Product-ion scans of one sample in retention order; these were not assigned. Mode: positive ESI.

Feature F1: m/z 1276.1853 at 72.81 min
-----
637.0731   24
637.8259   43
638.8687   91
639.8879   82
664.5713   11
666.7567   46
667.7349   35
668.7042   10
693.5228   9
926.0334   8
1214.5674   7
1218.4274   15
1219.4727   8
1223.3010   39
1229.4268   9
1230.1121   7
1233.1680   8
1240.3069   16
1241.2516   42
1258.3551   100
1259.1396   21
1260.1315   7
-----

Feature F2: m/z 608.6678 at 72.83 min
-----
296.4046   19
352.4865   24
590.8392   100
591.8274   31
-----

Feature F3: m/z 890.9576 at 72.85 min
-----
323.3891   5
550.6936   5
566.9088   4
567.8595   4
577.8355   6
589.7139   7
591.7148   15
595.7557   7
603.7501   7
605.7190   7
606.7878   7
617.6908   5
622.8674   4
623.8547   7
815.1212   5
837.9905   16
854.6937   4
856.0435   49
858.9808   6
872.2845   11
873.0991   57
874.0227   100
-----

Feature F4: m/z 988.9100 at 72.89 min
-----
602.7228   9
603.6507   9
604.6282   8
605.6552   6
631.6802   29
632.7031   67
633.6901   67
659.7435   80
660.7322   100
661.7064   100
687.7609   28
688.7361   80
689.7354   89
690.7128   12
691.7484   7
714.8374   7
715.7892   19
716.7610   31
717.7935   26
954.0751   8
971.0763   40
972.0115   80
-----

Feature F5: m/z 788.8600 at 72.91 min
-----
183.9947   57
184.9852   5
518.7079   4
519.6884   3
520.7029   4
603.7293   10
690.8903   5
728.9080   4
730.8550   3
745.0450   4
746.9495   3
753.0070   4
753.9473   20
757.9484   9
759.0018   8
760.1034   8
760.9744   3
770.0952   13
770.9484   65
771.9247   100
-----

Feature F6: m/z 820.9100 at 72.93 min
-----
506.7729   5
507.8022   9
535.8243   9
562.8486   13
563.8574   30
591.8765   10
802.2036   100
803.1636   14
-----

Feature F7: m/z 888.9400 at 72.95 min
-----
267.3025   7
295.3292   10
323.3785   16
548.7818   10
550.7099   9
566.7663   14
576.7936   11
594.7002   17
604.7742   62
606.7939   9
622.8638   22
632.8036   12
650.8759   9
776.0654   11
828.8630   11
843.0660   13
845.0493   9
853.0886   9
854.0637   41
870.0885   10
871.0823   79
872.0472   100
-----

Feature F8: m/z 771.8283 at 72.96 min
-----
184.1510   7
308.3823   19
379.4688   7
504.6522   24
505.6185   10
518.6794   25
548.6392   8
560.6669   7
562.6833   9
576.8280   13
660.8344   7
674.8618   8
688.9348   8
701.9792   7
716.8629   14
728.9940   11
743.1038   9
744.9910   67
746.0431   19
753.9475   29
754.9530   100
755.8285   22
-----

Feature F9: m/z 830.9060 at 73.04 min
-----
184.0740   6
193.2325   4
324.3607   13
546.6576   7
560.5814   4
562.6934   6
574.7158   10
578.5994   4
592.7838   5
689.7894   10
732.9135   22
770.9299   6
772.9735   11
775.0286   8
789.0657   6
795.0220   8
796.0261   35
799.0203   9
803.0580   4
812.9948   100
813.9750   73
814.6810   7
-----

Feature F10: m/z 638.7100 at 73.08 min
-----
619.9540   100
620.9404   10
-----

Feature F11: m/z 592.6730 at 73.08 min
-----
310.3098   1
592.6740   100
-----

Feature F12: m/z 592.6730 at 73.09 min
-----
592.2597   30
592.8694   100
-----

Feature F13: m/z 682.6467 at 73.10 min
-----
91.9680   50
97.1014   73
106.9018   51
109.1004   89
123.1161   94
126.0223   56
181.0427   55
184.0758   51
229.0128   53
255.8025   49
259.0357   51
264.2691   92
268.2995   62
311.2923   100
324.1976   58
471.7973   61
475.3743   60
543.8189   59
571.8547   50
592.6650   74
657.4514   53
672.9457   72
-----

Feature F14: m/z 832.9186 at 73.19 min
-----
355.0543   8
520.6779   12
576.7954   19
577.8583   5
590.7778   15
798.0522   9
815.0602   94
816.0260   100
-----

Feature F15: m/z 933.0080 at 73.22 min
-----
549.6484   5
576.9337   4
577.6678   30
603.7286   9
605.6724   62
631.7973   13
633.7152   51
635.7917   4
659.7726   27
661.8839   12
687.7344   21
857.2483   4
870.0405   4
872.3900   4
873.0929   4
877.1058   4
880.1869   13
897.1226   6
898.1455   50
915.0145   61
916.0735   100
917.0629   3
-----

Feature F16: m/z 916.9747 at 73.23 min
-----
592.7054   4
843.0413   4
864.0344   10
881.2032   5
882.0486   100
898.1451   5
899.1208   20
900.0748   27
-----

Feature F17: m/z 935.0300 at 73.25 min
-----
577.6525   4
605.7360   5
633.6919   7
635.8060   5
661.7654   7
663.8530   4
899.1146   11
900.1470   9
917.1118   100
918.0466   8
-----

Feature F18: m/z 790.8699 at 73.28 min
-----
300.2960   9
534.7179   18
535.7897   7
592.7978   13
605.6956   27
756.0179   5
772.3379   9
773.0635   59
773.9348   100
-----

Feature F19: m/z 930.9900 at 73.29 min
-----
311.3128   5
575.6694   7
591.8372   4
603.6425   19
605.6765   4
606.7526   6
629.6569   8
631.6720   28
633.7133   7
646.8419   8
647.8421   5
659.7115   7
870.9828   12
878.1035   7
885.1016   7
894.9845   11
896.0988   62
897.1687   7
899.0171   7
912.3456   25
913.1117   100
914.0182   97
-----

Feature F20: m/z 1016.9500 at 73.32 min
-----
604.6530   4
632.8114   3
633.6860   3
659.7109   16
660.7443   56
661.7300   68
687.7607   46
688.7701   68
689.7490   100
690.6864   3
715.8024   8
716.7888   24
717.7811   34
999.2112   6
1000.0846   56
-----

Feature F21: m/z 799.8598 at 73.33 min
-----
407.4494   7
474.5541   8
519.6934   11
533.6771   8
547.6354   17
561.7128   11
589.8112   11
603.7204   8
617.7854   10
631.8051   13
645.8073   13
659.7968   7
667.8689   13
668.9109   26
673.9717   15
687.8636   10
701.9373   8
715.8954   10
729.9747   10
743.9460   9
782.0109   100
782.9135   9
-----

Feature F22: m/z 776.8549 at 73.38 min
-----
272.3085   11
296.3467   5
300.3564   30
392.3686   5
758.9666   40
759.9279   100
-----

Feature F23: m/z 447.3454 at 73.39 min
-----
99.1069   20
141.0839   74
148.9771   7
289.1156   100
307.1808   35
429.4624   5
431.1755   5
-----

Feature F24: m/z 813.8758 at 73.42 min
-----
184.0226   11
463.5243   10
477.5739   10
505.6588   10
519.6033   12
547.6877   10
561.7504   12
575.6935   11
589.7933   13
603.7498   16
617.7524   13
631.8347   14
645.7903   14
659.8628   11
673.7982   13
687.8396   13
701.9121   11
715.9496   16
729.9851   13
743.9016   15
757.9398   16
795.9365   100
-----

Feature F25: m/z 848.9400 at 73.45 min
-----
534.5974   3
535.6000   6
536.6041   2
563.6304   1
577.6475   1
590.6597   4
591.6628   12
592.6660   5
595.6586   1
829.9286   7
830.9325   5
831.9301   1
847.3151   1
847.3911   1
848.9420   100
-----

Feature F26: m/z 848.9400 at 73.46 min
-----
534.8843   9
535.8711   17
591.0439   19
591.9993   38
830.3243   100
831.4014   3
-----

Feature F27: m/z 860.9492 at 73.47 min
-----
370.4294   4
575.7417   4
576.7413   5
592.7357   3
604.7014   3
650.8603   9
801.1746   3
826.0493   4
842.4421   13
843.1875   46
844.0364   100
-----

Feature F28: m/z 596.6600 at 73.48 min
-----
358.4343   100
577.8712   5
578.6573   5
-----

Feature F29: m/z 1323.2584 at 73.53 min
-----
695.7767   11
696.8071   45
697.8976   37
720.8070   16
735.9131   11
736.8569   15
737.8870   27
765.0336   19
955.8682   11
1058.1801   19
1071.7933   21
1092.6206   13
1194.5474   12
1222.5005   14
1246.4791   14
1250.1382   23
1264.3990   40
1266.9232   12
1289.4536   11
1294.5605   32
1305.6807   11
1306.5398   100
-----

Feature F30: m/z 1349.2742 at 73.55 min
-----
696.7676   11
710.8004   23
722.8042   33
736.8099   25
737.8312   51
738.8387   15
739.9417   8
742.4771   7
743.7200   8
750.8943   19
759.7821   9
764.9805   19
765.7795   17
766.8801   9
1217.6290   9
1275.4835   8
1289.3705   24
1291.3871   9
1317.5438   9
1320.2012   8
1331.4370   100
1332.5101   25
-----

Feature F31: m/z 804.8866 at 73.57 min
-----
124.1119   4
184.0728   59
272.2937   6
282.3144   13
296.3302   24
300.3250   100
328.3561   6
338.3790   7
356.3875   10
548.6182   4
786.8778   10
-----

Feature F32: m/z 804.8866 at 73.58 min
-----
184.1547   7
282.3500   7
300.3444   83
356.4359   15
520.7122   7
524.6810   6
534.5601   5
535.6632   4
548.6786   12
552.5239   6
590.7555   9
591.7179   5
608.9047   7
732.9702   4
744.8964   10
746.9471   7
748.8866   4
768.8646   7
769.9615   11
770.9279   9
786.9775   100
787.9254   70
-----

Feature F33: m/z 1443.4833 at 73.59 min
-----
806.8237   88
807.8818   100
808.9454   10
809.7477   11
818.8447   30
819.8478   11
820.8058   51
821.8896   33
822.8621   9
832.9034   14
834.0269   18
834.9371   65
835.8783   58
836.7672   12
848.9221   12
862.9678   36
863.9105   25
1192.0543   18
1192.9200   13
1386.6036   11
1426.6837   39
1427.6162   23
-----

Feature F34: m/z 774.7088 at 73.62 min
-----
95.0852   6
97.1008   4
109.1003   4
111.1165   5
123.1167   5
184.0726   100
435.4738   5
436.4793   4
492.5474   14
518.5620   5
730.7995   6
774.7181   7
-----

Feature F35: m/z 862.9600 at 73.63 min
-----
124.1119   42
140.1420   21
171.1123   88
184.0727   100
203.1378   55
282.3133   27
296.3276   28
311.2942   50
352.3674   31
356.3935   23
375.2455   21
483.8703   22
507.5403   27
517.0408   21
526.9159   23
534.6057   23
578.5715   29
583.9556   20
734.5466   23
764.8028   32
843.9488   37
844.9659   51
-----

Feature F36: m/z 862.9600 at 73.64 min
-----
507.6823   5
549.7886   3
550.6880   3
563.6362   4
578.7343   6
579.8231   3
589.6457   3
591.7361   4
602.8568   4
606.8376   4
644.9025   3
803.0900   4
827.9163   4
844.0808   23
845.1849   52
846.0348   100
-----

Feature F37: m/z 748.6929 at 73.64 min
-----
184.0727   100
300.3247   5
338.3748   3
385.2750   6
408.4203   3
730.8181   5
-----

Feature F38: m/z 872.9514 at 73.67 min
-----
184.0812   6
536.6547   4
560.7787   7
574.7723   6
575.6718   6
588.8470   7
599.6942   4
604.7427   5
606.8192   7
616.7963   8
618.8279   5
775.0101   18
812.8989   8
815.1388   12
817.0359   5
831.0654   8
837.1082   6
838.0774   26
841.0175   6
845.2086   7
854.9990   91
856.0574   100
-----

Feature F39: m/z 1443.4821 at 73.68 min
-----
147.8226   6
202.2037   7
228.8501   5
253.9271   6
296.0575   6
493.3000   7
564.0081   5
806.7114   100
807.7185   21
808.7255   7
820.7250   22
832.7223   11
834.7424   50
835.7083   7
860.7540   13
862.7773   13
1159.5308   6
1270.2126   5
-----

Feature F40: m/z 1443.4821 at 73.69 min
-----
778.3782   8
779.0691   8
804.8564   6
806.8879   100
807.8634   30
808.9200   15
818.8599   7
820.8916   42
821.9609   14
832.9381   17
834.2363   10
835.0299   51
836.0090   17
838.8719   11
839.8496   7
846.9131   5
861.0085   19
863.0963   16
1191.9196   10
1424.9602   8
1425.6655   28
1426.7020   12
-----

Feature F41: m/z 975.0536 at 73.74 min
-----
561.4977   5
619.7616   5
647.7290   5
651.6423   4
675.7354   6
898.6307   4
900.3022   5
915.0872   3
919.1564   5
922.0747   16
939.2550   4
940.1495   71
957.0338   52
958.1738   100
-----

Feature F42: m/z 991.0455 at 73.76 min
-----
551.7257   3
577.6439   61
579.6007   49
605.6588   50
607.6814   7
633.7813   4
661.7633   5
663.8261   6
689.7870   100
690.9771   6
691.8039   95
692.7922   4
703.8322   4
717.7852   77
719.8971   4
973.0649   9
974.0885   16
-----

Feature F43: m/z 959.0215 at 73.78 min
-----
631.7053   4
659.7775   3
906.1564   10
923.2716   5
924.1630   100
940.2338   4
941.2416   19
942.1495   26
-----

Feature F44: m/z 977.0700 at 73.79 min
-----
563.6128   4
675.7692   3
677.8193   5
703.7958   5
705.8970   5
941.1603   12
942.1588   10
958.2863   5
959.2083   100
960.1171   7
-----

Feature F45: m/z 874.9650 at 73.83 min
-----
562.7333   21
563.7610   7
575.6602   7
590.7515   17
618.8013   16
840.0122   7
856.0040   7
857.1416   95
858.0809   100
-----

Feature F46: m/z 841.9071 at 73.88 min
-----
463.4930   8
491.5690   8
505.6953   7
517.6803   8
519.6828   8
533.7111   9
547.7796   10
561.7618   9
575.8798   9
589.8032   10
603.8597   10
631.8584   11
659.8495   8
673.9088   9
687.9001   12
715.9810   9
729.9470   9
758.0219   12
772.0588   11
786.1149   8
823.9811   100
824.9382   12
-----

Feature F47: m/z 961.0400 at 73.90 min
-----
605.7651   7
633.7781   9
661.7078   6
687.8277   7
908.2081   8
926.1000   100
942.4464   5
943.3563   21
944.1011   85
944.7965   4
-----

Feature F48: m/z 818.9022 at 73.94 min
-----
506.6848   3
562.7367   6
773.0775   4
801.0627   38
802.0387   100
-----

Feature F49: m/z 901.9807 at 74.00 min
-----
575.7816   3
601.6743   5
603.6807   35
604.6456   3
605.7344   3
650.8936   12
842.9513   3
845.0382   5
868.1279   7
884.4513   14
885.3076   41
886.1201   100
-----

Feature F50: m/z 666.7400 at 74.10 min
-----
648.0056   50
648.9095   4
666.7314   100
-----

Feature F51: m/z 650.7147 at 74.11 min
-----
328.3736   100
329.0232   5
338.4019   3
356.4085   17
370.4256   6
408.4945   3
412.5080   9
454.5386   5
496.5857   9
-----

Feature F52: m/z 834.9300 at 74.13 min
-----
184.0816   10
272.2964   12
282.2768   10
354.9925   15
356.3220   28
357.2218   15
535.7274   10
563.8739   8
581.4807   7
635.4752   8
638.9338   10
662.8211   8
680.8412   60
736.9346   8
744.8861   10
774.9659   7
775.7164   9
776.7583   7
816.2274   21
816.9659   97
817.9714   100
818.8763   11
-----

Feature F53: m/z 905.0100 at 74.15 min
-----
549.7351   4
577.8059   6
603.6390   13
604.7324   6
605.7273   22
631.8387   5
633.7665   3
845.0604   5
846.9528   3
886.5380   13
887.2770   36
888.0890   100
-----

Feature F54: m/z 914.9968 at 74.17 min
-----
324.3564   9
574.7786   10
575.6569   7
590.7245   7
603.8000   6
618.7544   6
630.8312   18
631.7769   12
646.8506   9
648.8384   6
816.9486   14
831.0632   8
855.0309   7
857.0902   15
859.0938   10
873.1394   6
879.0040   13
880.0757   50
883.1444   10
896.2145   9
897.1077   96
898.0797   100
-----

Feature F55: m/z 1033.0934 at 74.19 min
-----
731.9125   16
759.9409   20
761.0179   9
761.9326   13
901.7046   8
949.1125   12
950.2720   15
961.2214   9
964.2273   17
968.2152   19
970.1825   11
973.0353   10
975.2770   9
980.1600   16
983.8589   11
991.1864   13
997.2925   17
998.2152   29
999.8816   67
1014.6454   11
1015.3348   100
1016.2175   40
-----

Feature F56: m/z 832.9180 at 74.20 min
-----
184.0724   27
227.0222   3
272.2930   7
300.3243   23
328.3565   7
356.3872   11
387.0254   3
387.1667   3
501.3693   3
511.5763   3
654.0779   3
798.1172   3
814.9061   13
832.9271   100
-----

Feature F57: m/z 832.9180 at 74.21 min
-----
280.9829   3
355.1260   16
356.4124   12
548.8102   4
580.6249   5
590.7264   5
772.7784   5
786.9308   9
798.8364   4
804.1576   4
814.0088   11
815.0537   61
816.0063   100
-----

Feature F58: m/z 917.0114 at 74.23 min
-----
576.8035   4
608.9008   3
631.8568   4
632.7870   8
650.8832   4
819.1101   5
856.9910   8
859.1545   4
863.9611   4
881.1273   10
882.0857   25
885.1506   4
898.5273   22
899.1735   69
900.0807   100
900.7821   3
-----

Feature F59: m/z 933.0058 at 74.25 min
-----
201.1245   3
576.7648   3
605.7714   4
633.7837   3
897.9585   5
915.0121   15
916.1252   100
-----

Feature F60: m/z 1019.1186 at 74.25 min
-----
92.1144   30
95.0863   41
97.1008   37
106.0702   30
128.0622   37
298.8546   40
302.0198   39
358.2055   34
449.4419   32
452.8992   34
482.0203   31
522.7203   37
595.8678   33
605.5500   100
632.3980   40
652.9619   37
659.3032   42
719.6913   54
774.0530   37
817.3864   37
-----

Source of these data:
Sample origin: Homo sapiens
Acquired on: LTQ Orbitrap Velos
Study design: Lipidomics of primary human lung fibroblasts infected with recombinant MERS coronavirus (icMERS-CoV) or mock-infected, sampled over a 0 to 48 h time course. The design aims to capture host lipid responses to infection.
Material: primary lung fibroblasts
Treatment: mock infection (control)
Time: 0 h
Method: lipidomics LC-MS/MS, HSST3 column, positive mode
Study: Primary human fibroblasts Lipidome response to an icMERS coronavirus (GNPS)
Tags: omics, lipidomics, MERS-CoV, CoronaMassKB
